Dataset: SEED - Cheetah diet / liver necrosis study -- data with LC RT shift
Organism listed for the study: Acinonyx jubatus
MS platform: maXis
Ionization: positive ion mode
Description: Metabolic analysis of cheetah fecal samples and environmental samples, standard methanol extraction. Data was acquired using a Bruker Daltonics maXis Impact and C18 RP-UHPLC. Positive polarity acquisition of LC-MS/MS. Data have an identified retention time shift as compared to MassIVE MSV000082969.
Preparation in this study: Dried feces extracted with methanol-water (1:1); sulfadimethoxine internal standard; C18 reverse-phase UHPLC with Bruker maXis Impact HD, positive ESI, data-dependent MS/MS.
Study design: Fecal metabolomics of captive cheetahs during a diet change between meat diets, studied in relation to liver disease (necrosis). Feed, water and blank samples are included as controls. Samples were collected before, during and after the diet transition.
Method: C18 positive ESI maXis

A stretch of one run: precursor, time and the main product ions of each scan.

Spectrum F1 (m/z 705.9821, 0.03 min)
     Ion m/z     I(rel) %
      84.959            6
     518.001            4
     582.016            8
     602.023           24
     603.031            7
     622.018            5
     644.009          100
     645.021           12
     685.982           10
     705.982           48

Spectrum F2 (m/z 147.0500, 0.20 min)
     Ion m/z     I(rel) %
      68.960            4
      68.982           34
      69.984            8
      70.979            8
      84.082            6
      84.959          100
      85.963            6
      86.957            4
      86.993           35
      87.995            5
      88.954            7
      88.990           10
      96.988            7
     101.026            4
     102.969            6
     105.001           21
     106.006            5
     106.997            5
     117.041            7
     118.036            4
     119.034            3
     123.015            7
     142.983            4

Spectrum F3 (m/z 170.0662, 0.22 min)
     Ion m/z     I(rel) %
      68.982           74
      69.984            8
      70.979            8
      82.013           13
      84.960           97
      86.993          100
      87.993           10
      88.990           16
      95.060            9
      96.989           17
      97.989            3
      99.029           14
     100.024           10
     101.027            3
     102.971            6
     105.003           53
     106.006            5
     107.001            5
     110.008           22
     117.039            5
     118.037            4
     119.037            4
     123.014            9
     128.020           28
     129.019            6
     135.049            6
     145.033            3
     146.031            7

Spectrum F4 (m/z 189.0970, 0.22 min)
     Ion m/z     I(rel) %
      68.982           20
      69.983            4
      70.981            4
      83.034            2
      84.081           13
      84.960          100
      86.992           36
      87.994            3
      88.953            4
      88.990            3
      96.989            4
      99.029            8
     102.970            5
     105.003           17
     106.005            2
     107.002            3
     117.040            4
     119.036            2
     123.014            5
     127.025            3
     130.086            3
     135.050            3
     144.139            2
     145.035            5
     147.049            3
     166.001            2

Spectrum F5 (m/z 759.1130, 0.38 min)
     Ion m/z     I(rel) %
     121.065           37
     122.069            2
     138.091           13
     540.007            2
     622.029          100
     623.031           13

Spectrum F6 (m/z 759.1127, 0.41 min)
     Ion m/z     I(rel) %
     121.065           37
     122.068            4
     138.092           15
     540.007            4
     622.030          100
     623.032           15
     624.032            2

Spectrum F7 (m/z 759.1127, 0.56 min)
     Ion m/z     I(rel) %
     121.065           39
     122.068            3
     138.091           16
     540.007            3
     622.029          100
     623.031           15
     624.032            2

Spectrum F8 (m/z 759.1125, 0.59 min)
     Ion m/z     I(rel) %
     121.065           33
     122.068            3
     138.091           14
     540.007            3
     622.029          100
     623.033           15
     624.032            2

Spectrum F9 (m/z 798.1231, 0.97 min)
     Ion m/z     I(rel) %
     159.092           15
     160.076          100
     161.079            9
     162.082            5
     177.103           84
     178.103            6
     622.024           11
     644.011            4

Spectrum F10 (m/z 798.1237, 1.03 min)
     Ion m/z     I(rel) %
     160.076          100
     161.079           12
     177.103           85
     178.105           12
     622.028            4

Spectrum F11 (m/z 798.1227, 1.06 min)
     Ion m/z     I(rel) %
     132.047            4
     159.026            4
     160.077          100
     161.078           13
     177.102          100
     178.107           24
     210.051            7
     622.026            6

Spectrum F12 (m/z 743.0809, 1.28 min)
     Ion m/z     I(rel) %
     122.057           14
     210.053            5
     644.009          100
     645.013           14
     646.013            3

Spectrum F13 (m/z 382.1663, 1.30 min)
     Ion m/z     I(rel) %
      84.960            7
     138.022            6
     156.033           12
     174.044            5
     184.028           92
     185.031            6
     192.056            4
     202.039          100
     203.043            5
     220.050           35
     221.060            2
     255.103            5
     283.097           18
     284.099            3
     301.106            9

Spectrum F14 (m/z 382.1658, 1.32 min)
     Ion m/z     I(rel) %
      84.960            5
     138.023            5
     156.033           13
     174.043            6
     184.028           94
     185.032           13
     202.039          100
     203.043            4
     220.050           29
     255.102            2
     283.097           16
     284.100            3
     301.110            4

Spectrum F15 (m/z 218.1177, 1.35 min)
     Ion m/z     I(rel) %
      82.064            3
      84.960            3
     100.077            3
     118.943            4
     119.048            4
     122.057          100
     123.051            2
     128.054            7
     137.061           20
     138.020           11
     146.066           10
     156.011            7
     156.034           13
     161.018            3
     172.006            6
     174.044           12
     185.986            4
     190.018            3
     192.053            4

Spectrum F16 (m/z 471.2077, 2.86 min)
     Ion m/z     I(rel) %
     110.072            5
     120.045            4
     121.077            4
     122.060            3
     128.069            3
     132.066           19
     133.073            5
     161.070            3
     172.081            2
     179.083            2
     181.095            2
     189.101            3
     195.077           65
     196.081           10
     213.100            2
     223.072          100
     224.075           17
     232.148            7
     294.143            7
     322.142            7
     323.142            3

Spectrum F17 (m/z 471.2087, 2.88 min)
     Ion m/z     I(rel) %
      84.082            2
     110.069            3
     121.075            3
     122.058            4
     128.071            4
     132.066           13
     133.072            3
     136.073            3
     153.101            3
     156.082            2
     161.072            3
     166.051            5
     181.098            4
     182.085            3
     185.095            2
     195.077           69
     196.079           11
     208.060            2
     213.084            5
     223.071          100
     224.075           12
     232.145            3
     237.125            3
     239.104            3
     294.097            2
     294.146           10
     295.144            4
     322.138            5

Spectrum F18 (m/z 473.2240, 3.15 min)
     Ion m/z     I(rel) %
     116.070           13
     122.060            2
     166.050            3
     195.077           63
     196.080            6
     213.088            4
     223.071          100
     224.075           12
     232.145            3
     241.082            2
     294.145           10
     322.139            7

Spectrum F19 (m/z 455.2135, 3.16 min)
     Ion m/z     I(rel) %
      70.064            3
      72.080            3
      84.082            3
      86.097            3
     110.072            5
     115.087            3
     116.070           17
     120.044            3
     129.102            4
     132.066            6
     136.066            5
     141.101            3
     143.118            3
     147.076            3
     149.071            3
     156.076            6
     161.072            3
     166.047            3
     173.093            5
     195.077           73
     196.079           10
     213.087            5
     223.071          100
     224.075           10
     232.145            5
     237.121            4
     294.146            8
     322.141            4

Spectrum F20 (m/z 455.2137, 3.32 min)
     Ion m/z     I(rel) %
     116.070           15
     129.101            2
     161.072            2
     195.077           66
     196.080            8
     213.088            3
     223.071          100
     224.074           12
     232.146            4
     294.145            9
     322.139            7

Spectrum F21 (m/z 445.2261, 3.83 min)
     Ion m/z     I(rel) %
      70.064            2
      84.080            2
      86.096            4
     120.079            3
     129.102            5
     141.102            2
     169.132            2
     184.090           65
     185.097           30
     186.098            6
     188.107            8
     201.115            8
     202.122           18
     204.134            3
     216.138          100
     217.141           17
     229.156            3
     326.128            2
     342.163           11
     343.165            2
     401.235           23
     402.237            7
     403.230            2

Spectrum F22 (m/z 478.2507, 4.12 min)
     Ion m/z     I(rel) %
      85.029           37
      86.096            7
     110.071            4
     113.071            5
     120.081           12
     121.104            5
     126.021           45
     129.103            5
     136.074            9
     144.100           18
     149.131           11
     157.132            7
     166.085            7
     167.143           20
     173.130            6
     180.100            8
     195.137            5
     201.121            6
     213.147           21
     231.159           31
     269.174           19
     297.168           14
     302.140           31
     315.179            5
     320.148           12
     355.261           12
     356.241          100
     357.248           16

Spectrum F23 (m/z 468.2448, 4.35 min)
     Ion m/z     I(rel) %
     110.070            5
     156.073            3
     211.122            3
     225.138            3
     271.142            4
     283.141            2
     285.158           22
     286.163            4
     343.162           17
     344.170          100
     345.174           23
     346.176            4
     468.245            5

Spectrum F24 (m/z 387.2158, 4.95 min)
     Ion m/z     I(rel) %
     107.087            5
     109.099            4
     110.059            5
     119.083            3
     121.100            3
     133.100            7
     136.061          100
     137.064            5
     143.085            4
     145.101            6
     147.113            4
     149.132            4
     156.064           18
     157.102            4
     159.115            3
     173.131            4
     175.111            4
     197.133            4
     211.147            6
     213.162            8
     227.144            5
     250.091            6
     295.239            4
     298.094            9
     299.098            3
     321.257            6
     335.235            4
     353.246            6

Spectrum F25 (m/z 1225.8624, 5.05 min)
     Ion m/z     I(rel) %
     337.251            3
     355.262           81
     356.265           20
     357.268            3
     373.272          100
     374.275           27
     375.279            4
     391.282           21
     392.286            5
     799.568            5
     800.569            3
     817.576            9
     818.580            5

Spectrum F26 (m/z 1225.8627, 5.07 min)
     Ion m/z     I(rel) %
     189.085            8
     337.250            6
     355.262           79
     356.265           32
     371.258            8
     373.270          100
     374.275           17
     391.277           12
     392.286            8
     429.259           10
     430.261            5
     431.272            7
     817.577            7
     818.579            5

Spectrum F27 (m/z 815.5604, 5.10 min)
     Ion m/z     I(rel) %
     229.159            3
     317.226            2
     325.252            2
     335.235           15
     336.238            4
     353.247           53
     354.249           12
     355.260            7
     371.257          100
     372.259           28
     373.267            7
     387.253            4
     388.255            3
     389.266           91
     390.270           25
     391.273            3
     407.277           35
     408.281            9

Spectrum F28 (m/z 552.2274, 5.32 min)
     Ion m/z     I(rel) %
     121.101            9
     201.165            7
     293.227            7
     335.234           11
     337.248            9
     353.245            8
     357.279           21
     358.280            6
     393.208            6
     395.226          100
     396.228           15
     397.231            6
     408.281            9
     413.236           95
     414.241           26
     426.294            6
     431.249           37
     432.250           15
     445.226           26
     446.234           12
     463.235           15
     481.247           17
     493.189           74
     494.191           24
     511.200           70
     512.206           14
     549.340           14
     550.334            7

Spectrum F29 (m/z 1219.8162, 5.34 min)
     Ion m/z     I(rel) %
     245.153            2
     271.168            6
     335.236           14
     336.239            4
     353.246           85
     354.250           22
     355.253            3
     371.257           43
     372.259           11
     389.267          100
     390.271           27
     391.272            4
     407.277           20
     408.281            6
     795.537            6
     796.538            3
     813.546           29
     814.549           16
     815.551            5

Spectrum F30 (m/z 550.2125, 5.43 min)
     Ion m/z     I(rel) %
     355.266            2
     411.172            3
     411.220           36
     412.224            9
     413.234            4
     429.233           37
     430.236           11
     431.234            4
     445.228            4
     447.168            3
     447.243           72
     448.242           18
     449.242            3
     463.234            4
     493.190            3
     509.186           46
     510.188           15
     511.194            5
     527.196          100
     528.200           30
     529.195            8
     529.314            3
     531.189            3
     545.208           27
     546.210            7
     547.218            4
     547.338            7
     548.326            7
